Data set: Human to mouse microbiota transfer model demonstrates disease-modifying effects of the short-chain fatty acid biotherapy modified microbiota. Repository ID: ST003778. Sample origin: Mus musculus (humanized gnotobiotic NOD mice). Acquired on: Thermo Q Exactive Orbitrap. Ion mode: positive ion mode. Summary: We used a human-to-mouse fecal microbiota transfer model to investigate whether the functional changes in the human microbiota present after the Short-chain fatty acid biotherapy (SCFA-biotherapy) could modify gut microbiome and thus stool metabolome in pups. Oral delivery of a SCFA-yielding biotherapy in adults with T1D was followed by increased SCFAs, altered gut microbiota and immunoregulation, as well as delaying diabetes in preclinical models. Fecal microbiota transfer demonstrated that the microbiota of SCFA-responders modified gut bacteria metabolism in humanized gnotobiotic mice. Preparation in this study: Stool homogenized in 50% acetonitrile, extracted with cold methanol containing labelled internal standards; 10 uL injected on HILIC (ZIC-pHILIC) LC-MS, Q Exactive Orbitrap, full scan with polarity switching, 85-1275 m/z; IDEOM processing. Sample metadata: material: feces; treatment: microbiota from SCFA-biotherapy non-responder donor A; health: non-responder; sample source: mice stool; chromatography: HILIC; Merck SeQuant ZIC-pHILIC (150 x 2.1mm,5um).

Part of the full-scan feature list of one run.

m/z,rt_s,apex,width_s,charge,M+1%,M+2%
302.0872,792,1.4e6,31,-,-,-
231.0980,793,2.7e6,75,-,-,-
172.0674,793,1.6e6,18,-,-,-
244.1184,793,1.4e6,20,-,-,-
215.0645,793,1.3e6,16,-,-,-
423.2608,793,1.1e6,17,-,-,-
395.0627,793,8.8e5,19,-,-,-
239.1509,793,1.5e6,16,-,-,-
413.0732,793,1.5e6,17,-,-,-
430.1579,793,1.1e6,13,-,-,-
282.1197,793,1.0e6,20,-,-,-
435.0552,793,9.1e5,22,-,-,-
313.1156,794,1.0e6,22,-,-,-
206.1394,794,9.2e5,16,-,-,-
287.1240,795,3.0e6,48,-,-,-
286.1767,795,2.7e6,15,-,-,-
410.1924,795,1.2e6,22,-,-,-
274.1405,796,1.2e6,27,-,-,-
197.0907,797,1.5e6,21,-,-,-
255.0844,797,8.9e5,57,-,-,-
190.1193,798,3.8e6,14,-,-,-
245.0641,798,2.0e6,31,-,-,-
246.1818,798,1.6e6,15,-,-,-
180.0776,798,9.9e5,20,-,-,-
394.1720,798,8.6e5,18,-,-,-
321.1485,799,2.0e6,40,-,-,-
290.1507,799,1.7e6,16,-,-,-
256.0933,799,1.5e6,23,-,-,-
362.1442,799,1.5e6,20,-,-,-
222.1342,799,1.4e6,18,-,-,-
187.0720,799,1.0e6,37,-,-,-
267.1348,800,2.8e6,17,-,-,-
203.1397,800,1.8e6,14,-,-,-
374.2397,800,1.8e6,18,-,-,-
351.1289,800,1.1e6,26,-,-,-
332.0958,800,1.0e6,21,-,-,-
380.1823,801,2.0e6,22,-,-,-
310.1145,802,1.5e6,19,-,-,-
377.1678,802,9.2e5,25,-,-,-
194.1031,803,3.1e6,24,-,-,-
253.1552,803,1.5e6,23,-,-,-
246.1343,803,1.4e6,18,-,-,-
292.1521,804,1.9e6,24,-,-,-
314.1460,804,1.1e6,48,-,-,-
342.1400,804,2.4e6,65,-,-,-
211.6059,804,1.3e6,15,-,-,-
366.0642,804,1.3e6,21,-,-,-
442.1436,804,1.2e6,27,-,-,-
401.2051,805,1.6e6,28,-,-,-
399.2606,805,1.4e6,15,-,-,-
301.1761,805,9.1e5,18,-,-,-
355.1865,805,8.9e5,26,-,-,-
402.1507,806,1.9e6,30,-,-,-
240.1231,806,1.4e6,20,-,-,-
401.1677,806,1.3e6,37,-,-,-
173.0426,806,1.1e6,35,-,-,-
319.1507,807,3.0e6,21,-,-,-
294.1450,807,2.5e6,16,1,22,-
240.0979,807,1.7e6,29,-,-,-
262.0694,807,1.6e6,17,-,-,-
172.1198,807,9.0e5,70,-,-,-
441.2359,808,2.0e6,20,-,-,-
245.1134,809,2.2e6,20,-,-,-
180.0871,809,2.1e6,24,-,-,-
347.1572,809,1.2e6,31,-,-,-
354.2025,809,1.0e6,20,-,-,-
314.1717,809,9.1e5,18,-,-,-
259.1024,810,2.5e6,17,-,-,-
436.2408,810,1.6e6,23,1,42,-
305.1703,810,1.4e6,16,-,-,-
158.0928,810,1.2e6,17,-,-,-
442.2704,810,9.7e5,41,-,-,-
278.1429,810,8.8e5,6,-,-,-
222.0978,811,3.5e6,44,-,-,-
272.1610,812,1.6e6,15,-,-,-
357.1660,812,1.3e6,16,-,-,-
360.1662,812,1.2e6,25,-,-,-
260.1612,812,1.1e6,17,-,-,-
296.1609,813,3.1e6,17,1,21,-
397.2449,813,1.3e6,28,-,-,-
367.1982,813,1.2e6,14,-,-,-
143.0819,813,1.1e6,13,-,-,-
325.1389,813,1.0e6,16,-,-,-
407.1663,814,2.4e6,26,-,-,-
325.1758,814,2.3e6,17,-,-,-
243.1456,814,1.9e6,23,-,-,-
193.0826,814,1.1e6,16,-,-,-
346.1976,814,1.0e6,17,-,-,-
275.1606,815,2.0e6,20,-,-,-
326.1325,815,1.8e6,16,-,-,-
332.1333,815,1.2e6,39,-,-,-
358.1622,815,1.1e6,16,-,-,-
399.1380,815,9.2e5,19,-,-,-
364.1989,815,3.9e6,16,-,-,-
363.1885,815,2.8e6,16,-,-,-
211.0584,816,1.5e6,37,-,-,-
308.1207,816,9.9e5,16,-,-,-
353.1466,816,9.0e5,23,-,-,-
168.0920,818,9.2e5,7,-,-,-
349.1726,818,9.0e5,8,-,-,-
